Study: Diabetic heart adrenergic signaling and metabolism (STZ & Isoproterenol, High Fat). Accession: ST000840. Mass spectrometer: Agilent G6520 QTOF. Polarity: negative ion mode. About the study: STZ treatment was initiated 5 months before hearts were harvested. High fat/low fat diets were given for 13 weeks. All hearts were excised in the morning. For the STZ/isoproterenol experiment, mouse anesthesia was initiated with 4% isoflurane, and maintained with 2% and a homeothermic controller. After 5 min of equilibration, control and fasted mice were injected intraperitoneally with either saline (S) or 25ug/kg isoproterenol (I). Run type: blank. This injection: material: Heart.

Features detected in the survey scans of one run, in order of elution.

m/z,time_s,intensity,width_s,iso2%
443.113,1721,1.7e3,155,-
844.545,1724,1.3e3,69,-
391.272,1725,3.6e3,72,-
659.174,1727,1.7e3,30,-
194.901,1728,1.9e3,13,-
695.149,1729,4.3e3,25,63
790.525,1733,2.0e3,115,-
870.554,1733,1.4e3,95,-
709.201,1737,1.7e3,31,-
765.539,1738,1.4e3,105,-
894.558,1739,1.7e3,134,-
769.520,1741,1.6e3,134,-
865.541,1742,1.5e3,57,-
353.018,1743,1.4e3,21,-
389.291,1745,1.3e3,30,-
768.518,1749,5.6e3,164,-
389.291,1757,1.4e3,14,-
670.496,1761,1.4e3,146,-
822.552,1766,1.4e3,52,-
1187.705,1768,2.8e3,138,-
389.292,1771,1.5e3,31,-
265.134,1776,1.5e3,62,-
329.273,1778,2.4e3,68,-
1188.709,1778,1.6e3,123,-
1186.698,1780,4.8e3,135,-
793.280,1783,2.7e3,31,-
833.255,1786,1.4e3,42,-
794.282,1788,1.6e3,37,-
832.255,1789,2.8e3,44,-
592.843,1792,2.2e3,130,-
790.514,1792,1.8e3,57,-
198.943,1794,1.5e3,127,-
233.032,1807,1.4e3,8,-
592.341,1814,2.5e3,185,-
788.508,1824,1.7e3,73,-
291.110,1824,1.4e3,10,-
291.107,1825,1.5e3,26,-
442.117,1830,1.4e3,93,-
732.469,1842,1.7e3,20,-
743.515,1848,5.6e3,141,-
